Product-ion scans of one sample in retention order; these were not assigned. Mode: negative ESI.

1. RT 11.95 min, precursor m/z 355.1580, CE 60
intense (over 25%) | 116.9271 99.9244 61.9869
moderate (5 to 25%) | 115.9194
faint (up to 5%) | 51.0216

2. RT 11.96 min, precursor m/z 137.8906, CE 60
intense (over 25%) | 99.9243 100.9245
moderate (5 to 25%) | 101.9226 93.0330
faint (up to 5%) | 137.8904 109.1225

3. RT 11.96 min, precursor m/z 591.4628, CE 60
intense (over 25%) | 61.9867 129.9335 317.9370 60.9402 76.0445 120.1104

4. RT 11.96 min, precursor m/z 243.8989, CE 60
intense (over 25%) | 61.9869

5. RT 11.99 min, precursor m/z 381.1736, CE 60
intense (over 25%) | 116.9272 99.9244
moderate (5 to 25%) | 115.9192 117.9275 100.9247 100.9321

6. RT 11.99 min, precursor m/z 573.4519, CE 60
intense (over 25%) | 61.9868 395.4369 512.7153 405.3179 290.1461 74.0096 50.9370 61.9094

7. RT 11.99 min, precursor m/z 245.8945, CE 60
intense (over 25%) | 61.9869
faint (up to 5%) | 91.9196

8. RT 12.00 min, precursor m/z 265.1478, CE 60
intense (over 25%) | 96.9586
moderate (5 to 25%) | 79.9558 99.9242 116.9271
faint (up to 5%) | 95.9507

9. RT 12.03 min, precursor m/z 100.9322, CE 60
intense (over 25%) | 100.9322
moderate (5 to 25%) | 83.9293

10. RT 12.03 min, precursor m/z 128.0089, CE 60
intense (over 25%) | 99.9243 84.0823 51.9400

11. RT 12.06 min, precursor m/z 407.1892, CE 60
intense (over 25%) | 99.9245 116.9272
moderate (5 to 25%) | 394.0298 50.0086 311.9838 105.8702 141.8418 74.0604

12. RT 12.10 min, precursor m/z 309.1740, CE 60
intense (over 25%) | 96.9586 79.9559
moderate (5 to 25%) | 95.9508

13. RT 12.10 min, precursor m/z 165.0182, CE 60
intense (over 25%) | 66.0083 92.3424
moderate (5 to 25%) | 121.0291 110.2440 112.3887 71.2507

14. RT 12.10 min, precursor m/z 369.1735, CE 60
intense (over 25%) | 116.9273 99.9243
moderate (5 to 25%) | 75.0806 115.9191

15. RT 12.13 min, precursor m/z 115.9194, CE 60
intense (over 25%) | 99.9243
moderate (5 to 25%) | 115.9194 100.9244

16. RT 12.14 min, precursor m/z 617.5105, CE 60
intense (over 25%) | 61.9869
moderate (5 to 25%) | 92.3431
faint (up to 5%) | 74.2252 109.3884 53.0239

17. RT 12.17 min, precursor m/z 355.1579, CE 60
intense (over 25%) | 99.9243 116.9272
moderate (5 to 25%) | 115.9193 61.9868 100.9316 117.9268 128.8438

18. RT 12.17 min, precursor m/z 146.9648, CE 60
intense (over 25%) | 61.9869

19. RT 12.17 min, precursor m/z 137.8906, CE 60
intense (over 25%) | 99.9243 100.9246
moderate (5 to 25%) | 93.0331 101.9227 137.8903

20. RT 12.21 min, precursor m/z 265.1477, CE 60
intense (over 25%) | 96.9586
moderate (5 to 25%) | 79.9559
faint (up to 5%) | 95.9507 99.9243

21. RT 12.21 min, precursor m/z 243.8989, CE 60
intense (over 25%) | 61.9869

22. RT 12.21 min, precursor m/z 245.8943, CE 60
intense (over 25%) | 61.9869

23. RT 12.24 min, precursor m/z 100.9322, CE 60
intense (over 25%) | 99.9243
moderate (5 to 25%) | 100.9322 100.9245
faint (up to 5%) | 100.9595

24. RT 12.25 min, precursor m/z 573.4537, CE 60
intense (over 25%) | 92.3453 92.3393 234.5929 198.6073 140.3745 465.6636 309.5439 280.4757 73.6492 66.1353 71.2939 78.4047 55.2095

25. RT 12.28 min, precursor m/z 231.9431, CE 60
intense (over 25%) | 61.9869

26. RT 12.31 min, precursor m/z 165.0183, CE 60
intense (over 25%) | 66.0083
moderate (5 to 25%) | 89.9242 104.0721 136.0375 113.8540

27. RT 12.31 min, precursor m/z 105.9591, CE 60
intense (over 25%) | 105.9591
moderate (5 to 25%) | 65.0130
faint (up to 5%) | 64.0052 70.9025 101.9173

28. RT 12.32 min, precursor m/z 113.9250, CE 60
intense (over 25%) | 97.9299
moderate (5 to 25%) | 113.9250

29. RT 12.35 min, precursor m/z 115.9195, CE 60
intense (over 25%) | 99.9244
moderate (5 to 25%) | 115.9193 100.9245

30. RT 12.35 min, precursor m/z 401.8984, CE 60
intense (over 25%) | 61.9869

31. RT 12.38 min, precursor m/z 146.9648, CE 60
intense (over 25%) | 61.9869

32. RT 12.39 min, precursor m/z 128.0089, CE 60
intense (over 25%) | 96.1957 76.0431

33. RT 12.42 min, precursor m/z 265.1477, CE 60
intense (over 25%) | 96.9586
moderate (5 to 25%) | 79.9559 95.9509

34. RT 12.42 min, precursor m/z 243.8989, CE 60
intense (over 25%) | 61.9869

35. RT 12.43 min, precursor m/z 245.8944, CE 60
intense (over 25%) | 61.9869

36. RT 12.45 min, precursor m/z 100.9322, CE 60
intense (over 25%) | 99.9243
moderate (5 to 25%) | 100.9245 100.9322 100.9595

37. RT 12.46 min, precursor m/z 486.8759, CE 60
intense (over 25%) | 92.3414
moderate (5 to 25%) | 91.7541 225.6069 112.4812 79.1260 96.8820 89.0551

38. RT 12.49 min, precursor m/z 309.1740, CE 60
intense (over 25%) | 96.9586
moderate (5 to 25%) | 79.9559 95.9506
faint (up to 5%) | 75.0560 120.1432 183.9579

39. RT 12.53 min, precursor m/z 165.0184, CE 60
intense (over 25%) | 66.0083
moderate (5 to 25%) | 61.9867 89.9244 81.9515 78.9928

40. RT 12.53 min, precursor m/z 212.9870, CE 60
intense (over 25%) | 61.9868
moderate (5 to 25%) | 92.3445 173.5286 90.4335 63.6222 52.6196 51.2578

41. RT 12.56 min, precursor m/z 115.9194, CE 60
intense (over 25%) | 99.9243
moderate (5 to 25%) | 115.9193 100.9245

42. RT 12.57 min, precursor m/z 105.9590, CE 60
intense (over 25%) | 105.9590
faint (up to 5%) | 65.0129 64.0051 101.1144

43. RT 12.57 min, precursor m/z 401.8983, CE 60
intense (over 25%) | 61.9869

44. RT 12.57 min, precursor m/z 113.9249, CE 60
intense (over 25%) | 97.9299
moderate (5 to 25%) | 113.9249

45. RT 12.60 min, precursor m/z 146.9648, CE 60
intense (over 25%) | 61.9869

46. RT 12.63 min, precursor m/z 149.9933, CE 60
intense (over 25%) | 61.9867 112.1526 63.9909 71.0344

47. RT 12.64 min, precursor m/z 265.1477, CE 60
intense (over 25%) | 96.9587
moderate (5 to 25%) | 79.9559
faint (up to 5%) | 95.9507

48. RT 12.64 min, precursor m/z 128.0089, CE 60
intense (over 25%) | 92.3399 92.3452 115.7379 93.7934 90.5003 60.5076 66.2688 91.8047 50.4457

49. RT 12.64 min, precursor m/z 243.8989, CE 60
intense (over 25%) | 61.9869

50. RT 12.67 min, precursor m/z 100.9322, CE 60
intense (over 25%) | 99.9243
moderate (5 to 25%) | 100.9245 100.9321 100.9595

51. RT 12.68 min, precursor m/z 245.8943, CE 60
intense (over 25%) | 61.9869

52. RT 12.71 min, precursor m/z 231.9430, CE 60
intense (over 25%) | 61.9869

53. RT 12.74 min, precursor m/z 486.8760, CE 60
intense (over 25%) | 200.5454 92.3424 214.7576 152.0598 90.3489 88.7650

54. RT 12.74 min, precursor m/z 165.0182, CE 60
intense (over 25%) | 66.0084 89.9243 61.9869
moderate (5 to 25%) | 78.9262 148.0269

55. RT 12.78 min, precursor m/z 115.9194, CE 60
intense (over 25%) | 99.9243
moderate (5 to 25%) | 115.9193 100.9245

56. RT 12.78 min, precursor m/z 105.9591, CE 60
intense (over 25%) | 105.9590
moderate (5 to 25%) | 65.0130
faint (up to 5%) | 64.0051 77.0877

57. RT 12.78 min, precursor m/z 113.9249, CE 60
intense (over 25%) | 97.9299
moderate (5 to 25%) | 113.9248

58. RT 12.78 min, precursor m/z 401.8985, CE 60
intense (over 25%) | 61.9869
faint (up to 5%) | 92.3403

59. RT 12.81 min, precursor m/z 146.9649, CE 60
intense (over 25%) | 61.9869

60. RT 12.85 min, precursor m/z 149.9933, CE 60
intense (over 25%) | 61.9868 56.3778 92.3396 92.3444 73.3372 89.2362 74.9361 77.6849 52.1251 50.0970

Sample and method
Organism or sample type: Rattus norvegicus
Instrument: Thermo Q Exactive Orbitrap
Time: 2 weeks
Health: CCl4-induced liver fibrosis
Treatment: Rhododendron molle extract
Material: feces
Dose: 0.07875 g/kg body weight
This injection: concentration: 0.07875g/kg (body weight)
Data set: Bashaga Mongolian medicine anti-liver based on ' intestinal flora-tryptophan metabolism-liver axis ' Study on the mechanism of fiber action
